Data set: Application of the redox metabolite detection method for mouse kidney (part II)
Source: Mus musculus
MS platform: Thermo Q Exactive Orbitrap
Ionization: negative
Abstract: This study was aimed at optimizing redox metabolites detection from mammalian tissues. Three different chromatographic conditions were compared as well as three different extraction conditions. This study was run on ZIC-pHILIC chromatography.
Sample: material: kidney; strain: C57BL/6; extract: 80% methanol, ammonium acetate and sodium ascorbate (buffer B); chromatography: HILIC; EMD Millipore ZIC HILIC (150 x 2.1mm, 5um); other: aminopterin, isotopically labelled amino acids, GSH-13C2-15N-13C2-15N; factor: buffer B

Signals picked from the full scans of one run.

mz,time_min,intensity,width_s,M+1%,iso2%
514.284,2.26,1.5e5,11,31,-
259.046,2.26,1.5e5,9,-,-
345.208,2.26,1.5e5,14,-,-
222.081,2.26,1.5e5,6,-,-
125.097,2.26,1.3e5,10,-,-
102.056,2.26,1.2e5,15,-,-
840.545,2.26,1.2e5,13,-,-
298.979,2.26,1.1e5,8,-,-
207.058,2.26,1.0e5,9,-,-
257.096,2.26,8.9e4,9,-,-
285.207,2.26,7.9e4,6,-,-
285.171,2.26,7.6e4,12,-,-
271.191,2.26,7.2e4,12,-,-
269.176,2.26,7.2e4,7,-,-
240.124,2.28,1.5e5,9,-,-
305.161,2.28,9.5e4,8,-,-
342.285,2.28,8.9e4,12,-,-
256.155,2.29,4.2e5,8,13,-
188.075,2.29,1.4e5,7,-,-
199.134,2.29,1.3e5,13,-,-
213.186,2.29,1.2e5,13,-,-
116.934,2.29,1.1e5,72,-,-
223.098,2.29,1.1e5,21,-,-
254.013,2.29,1.0e5,7,-,-
211.134,2.29,9.9e4,13,-,-
320.151,2.29,9.9e4,7,-,-
245.096,2.29,9.4e4,8,-,-
76.970,2.31,6.3e5,76,-,-
341.281,2.31,4.6e5,12,-,-
313.119,2.31,3.7e5,13,16,-
252.043,2.31,3.6e5,8,19,29
159.103,2.31,3.1e5,13,-,-
262.057,2.31,2.0e5,6,-,-
247.055,2.31,1.1e5,6,-,-
385.187,2.31,1.0e5,8,-,-
105.019,2.31,9.7e4,16,-,-
169.098,2.31,8.9e4,15,-,-
96.985,2.31,8.9e4,9,-,-
465.226,2.31,8.8e4,10,-,-
117.056,2.31,8.3e4,7,-,-
145.123,2.31,8.2e4,6,-,-
191.108,2.31,8.0e4,9,-,-
328.989,2.33,1.5e5,9,-,-
400.098,2.33,4.2e5,9,22,-
249.070,2.33,2.7e5,13,-,-
136.040,2.33,2.5e5,10,-,-
208.053,2.33,1.5e5,6,-,-
617.477,2.33,1.4e5,32,-,-
246.992,2.33,1.2e5,8,-,-
227.129,2.33,1.2e5,13,-,-
96.970,2.33,1.0e5,29,-,-
171.066,2.33,9.5e4,10,-,-
252.080,2.33,9.3e4,10,-,-
390.171,2.33,9.2e4,6,-,-
309.065,2.33,7.7e4,7,-,-
173.009,2.33,7.6e4,7,-,-
243.171,2.35,4.3e5,10,14,-
151.040,2.36,4.8e5,31,-,-
268.155,2.36,3.8e5,8,17,-
311.081,2.36,3.2e5,7,13,46
254.140,2.36,2.9e5,10,-,-
188.039,2.36,1.9e5,7,-,-
242.013,2.36,1.5e5,7,-,-
287.107,2.36,9.5e4,9,-,-
229.035,2.36,8.7e4,7,-,-
279.081,2.36,8.6e4,7,-,-
383.084,2.36,7.9e4,4,-,-
289.056,2.36,7.5e4,6,-,-
228.051,2.38,3.2e5,8,-,-
379.060,2.38,2.6e5,6,-,-
243.044,2.38,1.6e5,6,-,-
207.012,2.38,4.2e5,6,-,-
127.076,2.38,1.8e5,15,-,-
123.081,2.38,1.5e5,7,-,-
236.042,2.38,1.5e5,4,-,-
272.096,2.38,1.2e5,9,-,-
415.234,2.38,1.1e5,7,-,-
116.035,2.38,1.0e5,6,-,-
156.030,2.38,9.4e4,7,-,-
155.071,2.38,9.1e4,7,-,-
381.057,2.38,9.0e4,5,-,-
253.108,2.38,9.0e4,7,-,-
321.095,2.38,8.8e4,10,-,-
260.096,2.38,8.7e4,7,-,-
263.140,2.38,8.7e4,7,-,-
211.098,2.38,7.4e4,7,-,-
244.985,2.38,7.2e4,4,-,-
333.047,2.40,1.3e5,9,-,-
333.113,2.40,8.3e4,6,-,-
186.059,2.41,6.9e5,7,-,-
216.070,2.41,5.4e5,9,-,-
214.054,2.41,3.7e5,7,-,-
183.103,2.41,3.7e5,7,-,-
212.020,2.41,2.5e5,10,-,-
217.098,2.41,2.2e5,6,-,-
178.051,2.41,1.9e5,7,-,-
345.119,2.41,1.5e5,6,-,-
192.059,2.41,1.4e5,7,-,-
169.087,2.41,1.3e5,23,-,-
278.107,2.41,1.2e5,6,-,-
111.045,2.41,1.1e5,18,-,-
313.250,2.41,9.6e4,7,-,-
254.059,2.41,8.5e4,6,-,-
209.118,2.41,8.0e4,7,-,-
266.140,2.41,7.5e4,10,-,-
293.070,2.41,7.5e4,6,-,-
353.201,2.41,7.2e4,4,-,-
182.989,2.41,7.0e4,7,-,-
333.032,2.43,1.8e5,6,-,-
440.109,2.43,1.0e5,6,-,-
373.224,2.43,7.4e4,6,-,-
129.056,2.43,6.2e5,9,-,-
182.046,2.43,5.8e5,9,-,-
513.665,2.43,5.1e5,6,39,-
179.065,2.43,4.7e5,12,-,-
227.165,2.43,4.5e5,6,21,-
174.059,2.43,3.7e5,6,-,-
231.081,2.43,3.0e5,4,-,-
157.087,2.43,3.0e5,32,-,-
273.091,2.43,2.9e5,7,-,-
185.118,2.43,2.8e5,9,-,-
381.124,2.43,2.8e5,6,9,-
514.673,2.43,2.7e5,5,40,-
162.023,2.43,2.3e5,12,-,-
398.138,2.43,2.3e5,6,12,27
419.617,2.43,1.9e5,6,77,-
187.025,2.43,1.9e5,7,-,-
415.198,2.43,1.8e5,6,-,-
378.242,2.43,1.8e5,9,-,-
322.778,2.43,1.7e5,4,-,-
152.535,2.43,1.6e5,6,-,-
132.049,2.43,1.5e5,9,-,-
226.036,2.43,1.5e5,6,-,-
433.208,2.43,1.3e5,4,-,-
537.161,2.43,1.3e5,4,99,-
391.604,2.43,1.3e5,7,-,-
382.551,2.43,1.2e5,7,-,-
515.680,2.43,1.2e5,6,-,-
322.107,2.43,1.2e5,3,-,-
227.050,2.43,1.2e5,4,-,-
314.107,2.43,1.1e5,4,-,-
255.135,2.43,1.1e5,4,-,-
298.057,2.43,1.1e5,6,-,-
187.098,2.43,9.3e4,21,-,-
271.155,2.43,9.3e4,7,-,-
167.071,2.43,9.2e4,21,-,-
99.045,2.43,9.1e4,6,-,-
273.128,2.43,8.5e4,4,-,-
261.127,2.43,8.5e4,7,-,-
254.103,2.43,8.3e4,7,-,-
239.093,2.43,8.2e4,6,-,-
239.129,2.43,8.1e4,15,-,-
257.139,2.43,8.1e4,6,-,-
246.080,2.43,7.8e4,6,-,-
238.072,2.43,7.5e4,4,-,-
363.218,2.43,7.4e4,7,-,-
335.029,2.43,7.2e4,4,-,-
287.041,2.43,7.2e4,6,-,-
442.092,2.45,3.1e5,6,25,19
301.158,2.45,2.8e5,6,6,-
500.657,2.45,2.7e5,7,37,-
401.219,2.45,2.2e5,6,-,-
303.036,2.45,1.7e5,5,-,-
315.023,2.45,1.4e5,6,-,-
407.281,2.45,1.0e5,6,-,-
314.253,2.45,9.8e4,6,-,-
313.435,2.45,8.3e4,4,-,-
184.098,2.46,5.7e5,15,-,-
293.051,2.46,5.7e5,6,-,-
525.665,2.46,5.1e5,6,53,-
149.061,2.46,4.8e5,6,-,-
112.986,2.46,3.7e5,10,-,-
501.665,2.46,3.7e5,6,32,-
525.161,2.46,3.6e5,6,-,-
241.035,2.46,3.3e5,6,-,-
160.077,2.46,3.3e5,6,-,-
233.095,2.46,3.3e5,3,-,-
384.597,2.46,2.7e5,3,-,-
239.997,2.46,2.6e5,6,-,-
436.078,2.46,2.6e5,4,8,25
387.203,2.46,2.5e5,4,-,-
486.642,2.46,2.4e5,4,34,-
226.028,2.46,2.4e5,5,-,-
513.161,2.46,2.1e5,6,-,-
178.966,2.46,2.1e5,6,-,-
225.113,2.46,2.0e5,6,-,-
785.216,2.46,2.0e5,4,-,-
74.025,2.46,1.9e5,9,-,-
381.543,2.46,1.9e5,6,-,-
263.150,2.46,1.8e5,4,-,-
228.025,2.46,1.7e5,2,-,-
241.145,2.46,1.7e5,7,-,-
120.012,2.46,1.7e5,16,-,-
113.061,2.46,1.6e5,25,-,-
499.649,2.46,1.6e5,3,47,-
212.093,2.46,1.5e5,10,-,-
270.054,2.46,1.4e5,6,-,-
173.082,2.46,1.4e5,7,-,-
234.062,2.46,1.4e5,4,-,-
273.171,2.46,1.4e5,6,-,-
234.696,2.46,1.2e5,3,-,-
354.095,2.46,1.2e5,4,-,-
347.135,2.46,1.2e5,5,-,-
477.092,2.46,1.2e5,3,-,-
262.112,2.46,1.2e5,6,-,-
241.108,2.46,1.2e5,9,-,-
199.098,2.46,1.1e5,23,-,-
470.197,2.46,1.0e5,4,-,-
402.222,2.46,9.9e4,3,-,-
475.113,2.46,9.6e4,4,-,-
792.545,2.46,9.5e4,19,-,-
383.091,2.46,9.2e4,6,-,-
273.025,2.46,8.8e4,7,-,-
243.160,2.46,8.4e4,6,-,-
372.547,2.46,8.3e4,6,-,-
247.072,2.46,8.3e4,9,-,-
267.124,2.46,8.2e4,6,-,-
538.167,2.46,8.2e4,8,-,-
397.151,2.46,8.2e4,4,-,-
365.234,2.46,8.2e4,4,-,-
673.484,2.46,7.8e4,4,-,-
270.171,2.46,7.8e4,4,-,-
473.145,2.46,7.4e4,3,-,-
243.124,2.46,7.2e4,4,-,-
264.043,2.48,3.2e5,7,23,38
397.070,2.48,2.6e5,6,18,29
553.338,2.48,2.0e5,8,31,-
487.649,2.48,1.5e5,5,47,-
251.129,2.48,7.1e4,7,-,-
231.588,2.48,1.6e5,5,-,-
377.589,2.48,1.6e5,4,27,-
203.002,2.48,1.4e5,9,-,-
116.929,2.48,1.3e5,35,-,-
185.082,2.48,1.3e5,34,-,-
426.097,2.48,1.3e5,5,-,-
137.024,2.48,1.2e5,15,-,-
285.218,2.48,1.2e5,4,-,-
238.128,2.48,1.2e5,10,-,-
485.634,2.48,1.1e5,3,-,-
314.172,2.48,1.0e5,4,-,-
334.133,2.48,1.0e5,4,-,-
390.160,2.48,9.5e4,7,-,-
220.053,2.48,9.3e4,8,-,-
895.595,2.48,9.1e4,21,-,-
300.193,2.48,8.2e4,6,-,-
295.130,2.48,8.2e4,8,-,-
277.123,2.48,8.2e4,6,-,-
327.135,2.48,7.1e4,7,-,-
459.619,2.48,7.0e4,4,-,-
160.949,2.50,1.6e5,186,-,-
238.064,2.50,1.4e5,19,-,-
269.176,2.50,1.3e5,5,-,-
276.667,2.53,2.7e5,13,-,-
273.061,2.53,1.4e5,15,-,-
144.046,2.53,1.1e5,9,-,-
822.581,2.53,9.1e4,22,-,-
426.200,2.55,1.1e5,16,-,-
148.044,2.55,7.8e4,9,-,-
101.024,2.58,6.6e5,6,-,-
224.022,2.58,3.2e5,15,-,-
213.004,2.58,1.2e5,10,-,-
314.974,2.58,9.9e4,9,-,-
94.993,2.58,9.2e4,41,-,-
163.062,2.58,7.7e4,25,-,-
235.091,2.60,8.7e4,14,-,-
277.129,2.60,6.2e5,22,13,-
197.082,2.60,9.8e4,24,-,-
92.984,2.60,9.8e4,18,-,-
171.012,2.60,9.3e4,13,-,-
135.045,2.60,7.1e4,25,-,-
219.096,2.63,1.2e5,21,-,-
257.151,2.63,9.0e4,19,-,-
173.118,2.65,4.9e5,22,13,-
217.065,2.65,4.2e5,19,-,-
223.030,2.65,2.4e5,18,-,-
739.514,2.65,8.8e4,18,-,-
394.174,2.65,7.6e4,12,-,-
238.045,2.68,6.2e5,19,15,-
275.041,2.68,4.2e5,13,9,-
323.062,2.68,2.5e5,15,-,-
258.062,2.68,1.8e5,19,-,-
202.018,2.68,1.5e5,12,-,-
159.030,2.68,1.4e5,16,-,-
250.064,2.68,1.1e5,16,-,-
489.195,2.68,1.0e5,19,-,-
261.025,2.68,9.8e4,12,-,-
132.075,2.68,7.4e4,10,-,-
169.098,2.68,7.4e4,16,-,-
125.900,2.68,7.0e4,7,-,-
245.030,2.70,3.6e5,13,13,-
149.001,2.70,2.6e5,12,-,-
229.035,2.70,1.1e5,17,-,-
118.041,2.70,8.0e4,10,-,-
433.114,2.70,7.2e4,22,-,-
160.044,2.73,3.2e5,18,-,-
161.046,2.73,1.1e5,44,-,-
165.056,2.73,1.0e5,21,-,-
187.098,2.73,8.2e4,38,-,-
238.036,2.73,7.9e4,13,-,-
88.988,2.73,7.4e4,31,-,-
214.036,2.75,3.7e5,18,-,-
257.050,2.75,9.5e4,12,-,-
187.025,2.75,7.2e4,12,-,-
76.970,2.78,5.7e5,9,-,-
161.072,2.78,8.0e4,24,-,-
206.013,2.80,1.9e5,15,-,-
220.065,2.80,1.7e5,18,-,-
215.140,2.80,8.8e4,15,-,-
269.030,2.80,8.5e4,10,-,-
186.077,2.82,2.2e5,19,-,-
147.030,2.82,1.5e5,69,-,-
172.106,2.82,1.0e5,15,-,-
170.046,2.82,9.9e4,15,-,-
109.029,2.82,9.4e4,13,-,-
182.010,2.82,8.7e4,13,-,-
248.096,2.85,7.0e5,21,14,-
98.025,2.85,8.2e4,28,-,-
255.364,2.85,7.7e4,4,-,-
75.009,2.87,1.5e5,35,-,-
305.052,2.87,1.0e5,13,-,-
878.596,2.87,7.7e4,12,-,-
96.985,2.87,7.3e4,16,-,-
382.550,2.87,7.2e4,4,-,-
144.030,2.87,7.0e4,16,-,-
101.061,2.90,4.0e5,99,-,-
233.030,2.90,4.0e5,16,-,-
273.146,2.90,2.3e5,18,-,-
239.165,2.90,1.1e5,19,-,-
125.024,2.90,9.5e4,25,-,-
133.014,2.90,8.7e4,15,-,-
254.059,2.90,8.4e4,29,-,-
125.900,2.90,8.2e4,7,-,-
208.062,2.90,7.7e4,21,-,-
257.067,2.90,7.3e4,16,-,-
157.007,2.92,1.3e5,9,-,-
208.056,2.92,8.4e4,7,-,-
491.108,2.92,7.9e4,16,-,-
244.028,2.95,1.6e5,13,-,-
98.001,2.95,1.4e5,16,-,-
273.025,2.95,1.3e5,18,-,-
273.171,2.95,9.8e4,7,-,-
111.045,2.95,7.2e4,28,-,-
190.054,2.97,4.4e5,16,-,-
190.036,2.97,3.1e5,18,-,-
298.101,2.97,2.9e5,19,-,-
114.020,2.97,2.6e5,19,-,-
172.025,2.97,2.2e5,16,-,-
239.140,2.97,1.6e5,34,-,-
96.970,2.97,1.5e5,86,-,-
241.108,2.97,1.4e5,15,-,-
291.036,2.97,1.3e5,15,-,-
127.040,2.97,1.2e5,54,-,-
179.046,2.97,1.1e5,7,-,-
173.009,2.97,1.1e5,37,-,-
376.198,2.97,9.5e4,10,-,-
181.995,2.97,8.6e4,10,-,-
443.095,2.97,8.5e4,4,-,-
172.106,2.97,8.1e4,6,-,-
386.073,2.97,7.7e4,7,-,-
182.046,2.97,7.6e4,18,-,-
420.084,2.97,7.5e4,21,-,-
285.171,2.97,7.1e4,9,-,-
76.970,3.00,6.2e5,16,-,-
186.041,3.00,2.7e5,22,-,-
134.061,3.00,2.7e5,19,-,-
320.143,3.00,2.6e5,18,-,-
202.036,3.00,1.7e5,37,-,-
277.056,3.00,1.4e5,10,-,-
245.093,3.00,1.3e5,11,-,-
146.027,3.00,1.1e5,7,-,-
255.366,3.00,1.0e5,6,-,-
345.120,3.00,8.4e4,5,-,-
182.989,3.00,7.7e4,38,-,-
120.012,3.00,7.0e4,22,-,-
273.091,3.02,1.4e5,20,-,-
125.036,3.02,5.5e5,6,-,-
417.119,3.02,3.6e5,21,-,-
142.051,3.02,2.2e5,12,-,-
482.084,3.02,8.7e4,19,-,-
135.045,3.02,7.8e4,6,-,-
228.010,3.02,7.4e4,4,-,-
242.013,3.02,7.3e4,12,-,-
105.019,3.05,6.6e5,13,-,-
201.113,3.05,4.7e5,21,14,-
157.021,3.05,2.1e5,10,-,-
217.018,3.05,1.5e5,16,-,-
243.135,3.05,1.3e5,17,5,-
234.081,3.05,1.1e5,18,-,-
235.109,3.05,1.0e5,20,-,-
175.044,3.05,9.0e4,13,-,-
265.119,3.05,8.5e4,10,-,-
152.072,3.05,8.3e4,18,-,-
402.104,3.05,8.1e4,24,-,-
123.082,3.05,7.8e4,13,-,-
99.045,3.05,7.4e4,28,-,-
423.145,3.05,7.2e4,18,-,-
262.057,3.07,9.4e4,4,-,-
141.019,3.07,1.5e5,16,-,-
418.123,3.07,1.1e5,18,-,-
297.073,3.07,1.1e5,16,-,-
